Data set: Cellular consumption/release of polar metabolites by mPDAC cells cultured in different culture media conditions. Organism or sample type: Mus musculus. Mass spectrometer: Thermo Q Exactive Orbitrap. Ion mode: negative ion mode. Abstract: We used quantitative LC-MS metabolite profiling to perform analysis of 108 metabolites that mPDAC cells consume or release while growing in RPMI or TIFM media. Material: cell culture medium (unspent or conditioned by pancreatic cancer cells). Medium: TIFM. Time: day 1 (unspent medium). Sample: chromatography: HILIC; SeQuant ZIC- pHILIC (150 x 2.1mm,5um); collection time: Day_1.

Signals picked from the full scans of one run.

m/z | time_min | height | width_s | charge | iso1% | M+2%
94.985 | 6.09 | 4.9e4 | 23 | - | - | -
207.079 | 6.09 | 4.7e4 | 7 | - | - | -
351.966 | 6.09 | 4.6e4 | 9 | - | - | -
266.128 | 6.09 | 4.5e4 | 9 | - | - | -
288.110 | 6.09 | 3.8e4 | 8 | - | - | -
292.998 | 6.09 | 2.5e4 | 11 | - | - | -
157.052 | 6.09 | 2.2e4 | 19 | - | - | -
273.988 | 6.11 | 1.4e5 | 13 | - | - | -
190.060 | 6.11 | 6.5e4 | 11 | - | - | -
365.970 | 6.11 | 5.3e4 | 11 | - | - | -
289.988 | 6.11 | 4.4e4 | 9 | - | - | -
447.954 | 6.11 | 4.3e4 | 13 | - | - | -
115.004 | 6.11 | 3.4e4 | 17 | - | - | -
138.030 | 6.11 | 2.6e4 | 11 | - | - | -
171.068 | 6.11 | 2.4e4 | 13 | - | - | -
92.038 | 6.13 | 2.5e5 | 11 | - | - | -
154.949 | 6.13 | 9.3e4 | 38 | - | - | -
214.021 | 6.13 | 8.5e4 | 15 | - | - | -
131.086 | 6.13 | 6.6e4 | 14 | - | - | -
258.923 | 6.13 | 6.6e4 | 49 | - | - | -
205.874 | 6.13 | 3.3e4 | 8 | - | - | -
237.872 | 6.13 | 2.7e4 | 25 | - | - | -
109.794 | 6.13 | 2.0e4 | 8 | - | - | -
211.010 | 6.15 | 1.2e5 | 19 | - | - | -
89.038 | 6.15 | 8.5e4 | 15 | - | - | -
159.483 | 6.15 | 8.3e4 | 7 | - | - | -
196.010 | 6.15 | 6.0e4 | 17 | - | - | -
92.045 | 6.15 | 5.6e4 | 22 | - | - | -
135.046 | 6.15 | 5.5e4 | 26 | - | - | -
226.077 | 6.15 | 5.2e4 | 12 | - | - | -
217.113 | 6.15 | 3.5e4 | 14 | - | - | -
224.246 | 6.15 | 3.5e4 | 6 | - | - | -
137.988 | 6.15 | 2.8e4 | 9 | - | - | -
340.601 | 6.15 | 2.6e4 | 9 | - | - | -
85.198 | 6.15 | 2.2e4 | 14 | - | - | -
78.090 | 6.15 | 2.2e4 | 14 | - | - | -
118.032 | 6.17 | 2.6e5 | 17 | - | - | -
133.032 | 6.17 | 2.3e5 | 19 | - | - | -
227.034 | 6.17 | 1.1e5 | 7 | - | - | -
136.108 | 6.17 | 9.8e4 | 13 | - | - | -
637.923 | 6.17 | 7.9e4 | 19 | - | - | -
114.025 | 6.17 | 7.7e4 | 17 | - | - | -
130.082 | 6.17 | 6.8e4 | 7 | - | - | -
159.425 | 6.17 | 5.4e4 | 9 | - | - | -
93.040 | 6.17 | 5.1e4 | 21 | - | - | -
92.058 | 6.17 | 4.3e4 | 19 | - | - | -
92.012 | 6.17 | 4.1e4 | 17 | - | - | -
195.068 | 6.17 | 3.7e4 | 15 | - | - | -
228.934 | 6.17 | 3.6e4 | 20 | - | - | -
384.526 | 6.17 | 3.6e4 | 9 | - | - | -
350.363 | 6.17 | 3.6e4 | 18 | - | - | -
469.733 | 6.17 | 3.5e4 | 19 | - | - | -
283.166 | 6.17 | 3.4e4 | 8 | - | - | -
245.160 | 6.17 | 3.4e4 | 20 | - | - | -
165.601 | 6.17 | 3.4e4 | 20 | - | - | -
227.529 | 6.17 | 3.4e4 | 11 | - | - | -
168.752 | 6.17 | 3.2e4 | 21 | - | - | -
149.317 | 6.17 | 3.2e4 | 19 | - | - | -
541.272 | 6.17 | 3.0e4 | 11 | - | - | -
436.948 | 6.17 | 2.9e4 | 15 | - | - | -
128.692 | 6.17 | 2.8e4 | 21 | - | - | -
184.704 | 6.17 | 2.8e4 | 22 | - | - | -
115.603 | 6.17 | 2.6e4 | 13 | - | - | -
152.924 | 6.17 | 2.6e4 | 21 | - | - | -
784.747 | 6.17 | 2.5e4 | 8 | - | - | -
220.011 | 6.17 | 2.4e4 | 14 | - | - | -
306.061 | 6.19 | 2.3e5 | 13 | - | - | -
130.094 | 6.19 | 1.5e5 | 11 | - | - | -
136.042 | 6.19 | 1.4e5 | 17 | - | - | -
159.542 | 6.19 | 4.2e4 | 17 | - | - | -
210.014 | 6.19 | 4.2e4 | 18 | - | - | -
216.295 | 6.19 | 3.2e4 | 17 | - | - | -
119.313 | 6.19 | 3.1e4 | 19 | - | - | -
232.613 | 6.19 | 3.0e4 | 21 | - | - | -
411.495 | 6.19 | 2.9e4 | 9 | - | - | -
287.174 | 6.19 | 2.9e4 | 12 | - | - | -
160.951 | 6.19 | 2.8e4 | 18 | - | - | -
146.693 | 6.19 | 2.6e4 | 19 | - | - | -
121.884 | 6.19 | 2.2e4 | 25 | - | - | -
159.485 | 6.21 | 9.6e4 | 12 | - | - | -
865.165 | 6.21 | 5.5e4 | 11 | - | - | -
86.161 | 6.21 | 5.3e4 | 20 | - | - | -
117.035 | 6.21 | 5.0e4 | 15 | - | - | -
130.073 | 6.21 | 4.8e4 | 15 | - | - | -
340.991 | 6.21 | 4.7e4 | 11 | - | - | -
215.067 | 6.21 | 4.7e4 | 9 | - | - | -
250.851 | 6.21 | 4.1e4 | 17 | - | - | -
192.244 | 6.21 | 3.7e4 | 17 | - | - | -
294.401 | 6.21 | 3.7e4 | 20 | - | - | -
162.539 | 6.21 | 3.1e4 | 19 | - | - | -
204.069 | 6.21 | 3.1e4 | 18 | - | - | -
107.594 | 6.21 | 2.8e4 | 24 | - | - | -
85.251 | 6.21 | 2.7e4 | 17 | - | - | -
144.137 | 6.21 | 2.6e4 | 26 | - | - | -
261.035 | 6.21 | 2.5e4 | 11 | - | - | -
320.558 | 6.21 | 2.5e4 | 8 | - | - | -
206.059 | 6.21 | 2.5e4 | 11 | - | - | -
73.602 | 6.21 | 2.4e4 | 19 | - | - | -
464.217 | 6.21 | 2.3e4 | 12 | - | - | -
74.238 | 6.21 | 2.0e4 | 11 | - | - | -
182.068 | 6.23 | 4.8e4 | 13 | - | - | -
662.395 | 6.23 | 4.7e4 | 19 | - | - | -
92.471 | 6.23 | 3.9e4 | 18 | - | - | -
71.014 | 6.23 | 3.9e4 | 14 | - | - | -
83.431 | 6.23 | 3.2e4 | 19 | - | - | -
221.007 | 6.23 | 3.2e4 | 19 | - | - | -
586.762 | 6.23 | 3.1e4 | 25 | - | - | -
129.020 | 6.23 | 2.7e4 | 9 | - | - | -
395.753 | 6.23 | 2.6e4 | 7 | - | - | -
158.589 | 6.23 | 2.6e4 | 15 | - | - | -
197.527 | 6.23 | 2.6e4 | 15 | - | - | -
115.977 | 6.23 | 2.5e4 | 17 | - | - | -
115.982 | 6.23 | 2.5e4 | 9 | - | - | -
173.091 | 6.23 | 2.4e4 | 26 | - | - | -
74.844 | 6.23 | 2.4e4 | 18 | - | - | -
608.040 | 6.23 | 2.4e4 | 8 | - | - | -
155.718 | 6.23 | 2.3e4 | 12 | - | - | -
92.040 | 6.25 | 8.7e4 | 13 | - | - | -
159.487 | 6.25 | 7.8e4 | 13 | - | - | -
192.058 | 6.25 | 6.3e4 | 13 | - | - | -
132.036 | 6.25 | 5.8e4 | 17 | - | - | -
96.986 | 6.25 | 5.7e4 | 92 | - | - | -
188.418 | 6.25 | 4.9e4 | 14 | - | - | -
98.026 | 6.25 | 3.4e4 | 38 | - | - | -
184.969 | 6.25 | 3.3e4 | 13 | - | - | -
271.324 | 6.25 | 3.1e4 | 12 | - | - | -
85.204 | 6.25 | 3.0e4 | 18 | - | - | -
271.319 | 6.25 | 2.8e4 | 24 | - | - | -
301.904 | 6.25 | 2.8e4 | 21 | - | - | -
136.086 | 6.25 | 2.7e4 | 22 | - | - | -
176.458 | 6.25 | 2.5e4 | 25 | - | - | -
224.234 | 6.25 | 2.4e4 | 6 | - | - | -
264.923 | 6.25 | 2.3e4 | 26 | - | - | -
82.637 | 6.25 | 2.2e4 | 13 | - | - | -
221.014 | 6.27 | 2.1e5 | 5 | - | - | -
753.658 | 6.27 | 4.9e4 | 6 | - | - | -
523.373 | 6.27 | 4.5e4 | 26 | - | - | -
159.546 | 6.27 | 3.7e4 | 18 | - | - | -
384.521 | 6.27 | 3.0e4 | 11 | - | - | -
350.358 | 6.27 | 3.0e4 | 17 | - | - | -
256.743 | 6.27 | 2.6e4 | 9 | - | - | -
638.237 | 6.27 | 2.1e4 | 14 | - | - | -
423.942 | 6.29 | 9.0e4 | 11 | - | - | -
92.025 | 6.29 | 8.0e4 | 18 | - | - | -
179.058 | 6.29 | 5.1e4 | 12 | - | - | -
334.960 | 6.29 | 3.7e4 | 7 | - | - | -
167.059 | 6.29 | 2.5e4 | 13 | - | - | -
380.908 | 6.29 | 2.1e4 | 8 | - | - | -
89.034 | 6.30 | 1.6e5 | 8 | - | - | -
89.035 | 6.30 | 1.1e5 | 7 | - | - | -
89.014 | 6.30 | 1.0e5 | 18 | - | - | -
92.045 | 6.30 | 1.0e5 | 6 | - | - | -
92.047 | 6.30 | 7.5e4 | 4 | - | - | -
92.024 | 6.30 | 6.7e4 | 19 | - | - | -
89.037 | 6.30 | 5.7e4 | 8 | - | - | -
315.930 | 6.30 | 4.9e4 | 24 | - | - | -
189.050 | 6.30 | 4.3e4 | 7 | - | - | -
92.048 | 6.30 | 3.4e4 | 7 | - | - | -
343.902 | 6.30 | 2.5e4 | 8 | - | - | -
133.056 | 6.30 | 2.1e4 | 6 | - | - | -
244.966 | 6.32 | 4.3e4 | 9 | - | - | -
357.941 | 6.32 | 3.3e4 | 14 | - | - | -
753.649 | 6.32 | 2.4e4 | 13 | - | - | -
170.041 | 6.34 | 6.6e4 | 24 | - | - | -
350.863 | 6.34 | 3.2e4 | 15 | - | - | -
167.954 | 6.36 | 2.0e4 | 14 | - | - | -
124.985 | 6.38 | 8.1e4 | 14 | - | - | -
161.915 | 6.38 | 3.5e4 | 18 | - | - | -
148.971 | 6.38 | 3.0e4 | 14 | - | - | -
274.883 | 6.38 | 2.3e4 | 17 | - | - | -
209.951 | 6.40 | 9.0e4 | 10 | - | - | -
314.933 | 6.40 | 6.0e4 | 24 | - | - | -
243.901 | 6.40 | 4.6e4 | 7 | - | - | -
295.923 | 6.40 | 4.3e4 | 21 | - | - | -
339.930 | 6.40 | 4.0e4 | 14 | - | - | -
265.114 | 6.40 | 2.2e4 | 11 | - | - | -
101.982 | 6.42 | 5.0e4 | 20 | - | - | -
142.052 | 6.42 | 2.3e4 | 14 | - | - | -
202.110 | 6.44 | 9.9e4 | 14 | - | - | -
150.922 | 6.44 | 3.7e4 | 18 | - | - | -
348.094 | 6.44 | 3.5e4 | 14 | - | - | -
220.121 | 6.44 | 2.0e4 | 13 | - | - | -
264.111 | 6.46 | 1.2e5 | 17 | - | - | -
160.099 | 6.46 | 9.6e4 | 13 | - | - | -
158.120 | 6.46 | 8.0e4 | 14 | - | - | -
204.089 | 6.46 | 5.7e4 | 14 | - | - | -
139.977 | 6.46 | 2.6e4 | 23 | - | - | -
391.911 | 6.46 | 2.2e4 | 14 | - | - | -
334.986 | 6.46 | 2.0e4 | 6 | - | - | -
104.004 | 6.48 | 2.2e4 | 19 | - | - | -
165.080 | 6.52 | 2.1e4 | 18 | - | - | -
157.978 | 6.54 | 4.8e4 | 27 | - | - | -
130.094 | 6.54 | 4.5e4 | 14 | - | - | -
159.483 | 6.54 | 4.1e4 | 15 | - | - | -
115.005 | 6.54 | 3.2e4 | 15 | - | - | -
160.951 | 6.54 | 2.7e4 | 18 | - | - | -
94.990 | 6.54 | 2.0e4 | 21 | - | - | -
115.922 | 6.54 | 2.0e4 | 21 | - | - | -
237.952 | 6.56 | 2.3e5 | 30 | - | - | -
76.971 | 6.56 | 1.6e5 | 11 | - | - | -
85.030 | 6.56 | 3.7e4 | 18 | - | - | -
199.002 | 6.56 | 2.9e4 | 40 | - | - | -
124.008 | 6.56 | 2.4e4 | 26 | - | - | -
130.103 | 6.56 | 2.3e4 | 8 | - | - | -
130.083 | 6.60 | 7.6e4 | 7 | - | - | -
96.986 | 6.60 | 6.4e4 | 32 | - | - | -
80.966 | 6.60 | 3.2e4 | 45 | - | - | -
144.977 | 6.62 | 1.9e5 | 314 | - | - | -
304.055 | 6.62 | 7.1e4 | 15 | - | - | -
139.027 | 6.62 | 3.3e4 | 21 | - | - | -
128.998 | 6.62 | 2.5e4 | 40 | - | - | -
122.026 | 6.62 | 2.5e4 | 17 | - | - | -
134.974 | 6.62 | 2.0e4 | 32 | - | - | -
136.108 | 6.64 | 1.0e5 | 15 | - | - | -
152.003 | 6.64 | 9.3e4 | 30 | - | - | -
130.083 | 6.64 | 6.6e4 | 12 | - | - | -
159.483 | 6.64 | 3.4e4 | 11 | - | - | -
284.270 | 6.64 | 3.4e4 | 55 | - | - | -
331.075 | 6.64 | 2.9e4 | 13 | - | - | -
281.251 | 6.64 | 2.8e4 | 26 | - | - | -
125.901 | 6.64 | 2.6e4 | 37 | - | - | -
188.976 | 6.64 | 2.1e4 | 12 | - | - | -
300.123 | 6.66 | 5.5e4 | 37 | - | - | -
340.050 | 6.66 | 2.6e4 | 11 | - | - | -
185.966 | 6.66 | 2.3e4 | 39 | - | - | -
88.041 | 6.66 | 2.2e4 | 20 | - | - | -
226.077 | 6.66 | 2.2e4 | 13 | - | - | -
159.423 | 6.66 | 2.0e4 | 14 | - | - | -
96.978 | 6.68 | 2.1e5 | 171 | - | - | -
334.060 | 6.68 | 9.6e4 | 13 | - | - | -
130.093 | 6.68 | 5.6e4 | 13 | - | - | -
134.083 | 6.68 | 5.0e4 | 13 | - | - | -
131.085 | 6.68 | 3.4e4 | 13 | - | - | -
270.067 | 6.68 | 2.9e4 | 18 | - | - | -
406.138 | 6.68 | 2.8e4 | 8 | - | - | -
157.125 | 6.68 | 2.4e4 | 48 | - | - | -
188.907 | 6.68 | 2.1e4 | 24 | - | - | -
384.156 | 6.70 | 7.6e4 | 11 | 1 | 19 | -
166.083 | 6.70 | 7.4e4 | 29 | - | - | -
102.057 | 6.70 | 6.7e4 | 42 | - | - | -
268.073 | 6.70 | 3.6e4 | 9 | - | - | -
85.030 | 6.70 | 3.5e4 | 31 | - | - | -
227.131 | 6.70 | 2.5e4 | 42 | - | - | -
87.046 | 6.70 | 2.4e4 | 38 | - | - | -
388.144 | 6.70 | 2.3e4 | 9 | - | - | -
116.961 | 6.70 | 2.1e4 | 44 | - | - | -
293.178 | 6.72 | 5.6e4 | 36 | - | - | -
289.058 | 6.72 | 4.7e4 | 14 | - | - | -
535.157 | 6.72 | 2.2e4 | 12 | - | - | -
139.020 | 6.74 | 1.0e5 | 14 | - | - | -
197.960 | 6.74 | 3.6e4 | 24 | - | - | -
351.059 | 6.74 | 3.3e4 | 19 | - | - | -
115.004 | 6.74 | 2.9e4 | 7 | - | - | -
449.028 | 6.74 | 2.2e4 | 14 | - | - | -
355.047 | 6.74 | 2.0e4 | 8 | - | - | -
118.993 | 6.76 | 3.6e4 | 54 | - | - | -
94.972 | 6.76 | 2.5e4 | 24 | - | - | -
372.083 | 6.76 | 2.0e4 | 11 | - | - | -
220.938 | 6.78 | 2.4e4 | 46 | - | - | -
126.906 | 6.80 | 1.5e5 | 18 | - | - | -
116.036 | 6.80 | 1.2e5 | 29 | - | - | -
103.016 | 6.80 | 2.3e4 | 11 | - | - | -
196.049 | 6.80 | 2.2e4 | 25 | - | - | -
300.873 | 6.80 | 2.2e4 | 17 | - | - | -
76.971 | 6.82 | 1.7e5 | 33 | - | - | -
77.015 | 6.82 | 5.8e4 | 29 | - | - | -
423.970 | 6.82 | 3.0e4 | 6 | - | - | -
188.038 | 6.82 | 2.1e4 | 17 | - | - | -
91.041 | 6.84 | 3.0e4 | 45 | - | - | -
115.004 | 6.84 | 2.9e4 | 8 | - | - | -
553.756 | 6.84 | 2.1e4 | 6 | - | - | -
401.136 | 6.84 | 2.0e4 | 19 | - | - | -
292.202 | 6.84 | 1.9e4 | 43 | - | - | -
244.034 | 6.86 | 4.7e4 | 19 | - | - | -
377.051 | 6.88 | 6.6e4 | 15 | - | - | -
74.025 | 6.88 | 2.2e4 | 39 | - | - | -
153.062 | 6.90 | 6.7e4 | 15 | - | - | -
225.066 | 6.90 | 5.7e4 | 15 | - | - | -
399.990 | 6.90 | 3.5e4 | 14 | - | - | -
662.408 | 6.90 | 2.3e4 | 23 | - | - | -
329.051 | 6.90 | 2.2e4 | 15 | - | - | -
149.045 | 6.90 | 2.0e4 | 11 | - | - | -
159.423 | 6.90 | 1.9e4 | 7 | - | - | -
138.989 | 6.92 | 8.5e4 | 110 | - | - | -
324.008 | 6.92 | 5.5e4 | 17 | - | - | -
290.896 | 6.92 | 2.7e4 | 74 | - | - | -
162.962 | 6.92 | 2.6e4 | 13 | - | - | -
133.015 | 6.92 | 2.4e4 | 21 | - | - | -
523.382 | 6.92 | 2.1e4 | 31 | - | - | -
414.879 | 6.96 | 2.5e4 | 17 | - | - | -
115.922 | 6.96 | 2.4e4 | 29 | - | - | -
334.961 | 6.96 | 2.4e4 | 10 | - | - | -
667.990 | 6.96 | 2.1e4 | 7 | - | - | -
133.048 | 6.98 | 8.7e4 | 13 | - | - | -
133.060 | 6.98 | 7.6e4 | 8 | - | - | -
270.891 | 6.98 | 2.6e4 | 54 | - | - | -
265.059 | 6.98 | 2.2e4 | 17 | - | - | -
133.058 | 7.00 | 8.9e4 | 12 | - | - | -
256.126 | 7.04 | 2.0e4 | 18 | - | - | -
160.028 | 7.06 | 1.8e5 | 30 | - | - | -
162.079 | 7.06 | 2.7e4 | 41 | - | - | -
320.898 | 7.06 | 2.0e4 | 30 | - | - | -
253.886 | 7.08 | 2.0e4 | 20 | - | - | -
309.024 | 7.10 | 3.3e4 | 25 | - | - | -
133.058 | 7.12 | 1.5e5 | 22 | - | - | -
133.037 | 7.12 | 3.6e4 | 12 | - | - | -
386.994 | 7.12 | 2.7e4 | 28 | - | - | -
195.028 | 7.12 | 2.4e4 | 23 | - | - | -
115.004 | 7.12 | 2.2e4 | 20 | - | - | -
170.084 | 7.12 | 2.1e4 | 63 | - | - | -
133.066 | 7.14 | 6.4e4 | 6 | - | - | -
133.041 | 7.14 | 3.6e4 | 20 | - | - | -
637.930 | 7.14 | 3.2e4 | 12 | - | - | -
94.985 | 7.14 | 3.1e4 | 12 | - | - | -
462.975 | 7.14 | 2.8e4 | 23 | - | - | -
304.007 | 7.14 | 2.7e4 | 31 | - | - | -
130.043 | 7.14 | 2.1e4 | 23 | - | - | -
328.978 | 7.16 | 1.4e5 | 32 | 1 | 24 | -
553.761 | 7.16 | 2.3e4 | 8 | - | - | -
297.155 | 7.16 | 2.3e4 | 44 | - | - | -
297.000 | 7.18 | 9.4e4 | 37 | - | - | -
284.079 | 7.18 | 5.1e4 | 16 | - | - | -
138.371 | 7.18 | 3.8e4 | 24 | - | - | -
128.045 | 7.18 | 2.6e4 | 23 | - | - | -
267.114 | 7.20 | 2.3e5 | 18 | - | - | -
379.981 | 7.20 | 1.5e5 | 29 | 1 | 20 | 12
309.017 | 7.20 | 1.4e5 | 26 | - | - | -
128.041 | 7.20 | 1.2e5 | 17 | - | - | -
134.050 | 7.20 | 9.0e4 | 22 | - | - | -
201.041 | 7.20 | 6.0e4 | 18 | - | - | -
115.034 | 7.20 | 5.5e4 | 25 | - | - | -
227.962 | 7.20 | 3.9e4 | 23 | - | - | -
131.011 | 7.20 | 2.8e4 | 35 | - | - | -
159.541 | 7.20 | 2.3e4 | 31 | - | - | -
279.062 | 7.20 | 2.2e4 | 10 | - | - | -
117.057 | 7.20 | 2.0e4 | 11 | - | - | -
156.068 | 7.20 | 1.9e4 | 74 | - | - | -
257.080 | 7.22 | 1.0e5 | 14 | - | - | -
129.034 | 7.22 | 6.3e4 | 18 | - | - | -
224.025 | 7.22 | 5.4e4 | 24 | - | - | -
133.925 | 7.22 | 2.6e4 | 30 | - | - | -
523.380 | 7.22 | 2.3e4 | 19 | - | - | -
384.998 | 7.24 | 2.1e5 | 29 | - | - | -
288.086 | 7.24 | 9.0e4 | 16 | - | - | -
133.060 | 7.24 | 8.4e4 | 14 | - | - | -
306.017 | 7.24 | 7.4e4 | 32 | - | - | -
133.069 | 7.24 | 7.2e4 | 13 | - | - | -
232.979 | 7.24 | 5.8e4 | 22 | - | - | -
93.009 | 7.24 | 5.6e4 | 10 | - | - | -
133.039 | 7.24 | 4.8e4 | 7 | - | - | -
159.484 | 7.24 | 4.8e4 | 14 | - | - | -
133.074 | 7.24 | 4.2e4 | 8 | - | - | -
289.096 | 7.24 | 4.0e4 | 12 | - | - | -
131.046 | 7.24 | 3.4e4 | 20 | - | - | -
308.019 | 7.26 | 2.1e5 | 30 | - | - | -
229.042 | 7.26 | 1.0e5 | 28 | - | - | -
76.971 | 7.26 | 9.3e4 | 8 | - | - | -
201.115 | 7.26 | 8.3e4 | 35 | - | - | -
155.035 | 7.26 | 6.2e4 | 22 | - | - | -
150.018 | 7.26 | 4.1e4 | 23 | - | - | -
217.036 | 7.26 | 3.3e4 | 14 | - | - | -
134.057 | 7.26 | 2.8e4 | 19 | - | - | -
662.394 | 7.26 | 2.4e4 | 31 | - | - | -
133.034 | 7.28 | 6.3e4 | 4 | - | - | -
143.917 | 7.28 | 6.2e4 | 43 | - | - | -
228.971 | 7.28 | 5.7e4 | 36 | - | - | -
423.935 | 7.28 | 4.9e4 | 12 | - | - | -
80.976 | 7.28 | 4.3e4 | 19 | - | - | -
128.018 | 7.28 | 4.2e4 | 12 | - | - | -
351.863 | 7.28 | 3.4e4 | 34 | - | - | -
334.961 | 7.28 | 2.9e4 | 7 | - | - | -
366.987 | 7.28 | 2.8e4 | 24 | - | - | -
553.699 | 7.28 | 2.7e4 | 6 | - | - | -
91.000 | 7.28 | 2.4e4 | 5 | - | - | -
188.418 | 7.28 | 2.3e4 | 42 | - | - | -
90.993 | 7.28 | 2.1e4 | 10 | - | - | -
91.014 | 7.28 | 2.0e4 | 14 | - | - | -
385.997 | 7.30 | 3.7e4 | 26 | - | - | -
108.008 | 7.30 | 3.2e4 | 24 | - | - | -
261.000 | 7.30 | 2.2e4 | 27 | - | - | -
93.009 | 7.32 | 6.6e4 | 10 | - | - | -
196.024 | 7.32 | 4.0e4 | 19 | - | - | -
753.655 | 7.32 | 2.7e4 | 38 | - | - | -
91.007 | 7.34 | 6.7e4 | 19 | - | - | -
326.911 | 7.34 | 3.1e4 | 20 | - | - | -
553.715 | 7.34 | 2.4e4 | 7 | - | - | -
271.321 | 7.34 | 2.3e4 | 17 | - | - | -
163.083 | 7.36 | 6.6e4 | 13 | - | - | -
202.671 | 7.36 | 2.3e4 | 6 | - | - | -
361.970 | 7.36 | 2.2e4 | 19 | - | - | -
118.967 | 7.36 | 2.0e4 | 19 | - | - | -
194.098 | 7.38 | 7.3e4 | 8 | - | - | -
219.965 | 7.38 | 5.9e4 | 14 | - | - | -
339.203 | 7.38 | 2.6e4 | 77 | - | - | -
84.991 | 7.40 | 1.7e5 | 23 | - | - | -
112.987 | 7.40 | 1.3e5 | 14 | - | - | -
361.041 | 7.40 | 1.1e5 | 11 | - | - | -
296.943 | 7.40 | 2.7e4 | 18 | - | - | -
130.985 | 7.40 | 2.1e4 | 17 | - | - | -
230.969 | 7.40 | 2.0e4 | 26 | - | - | -
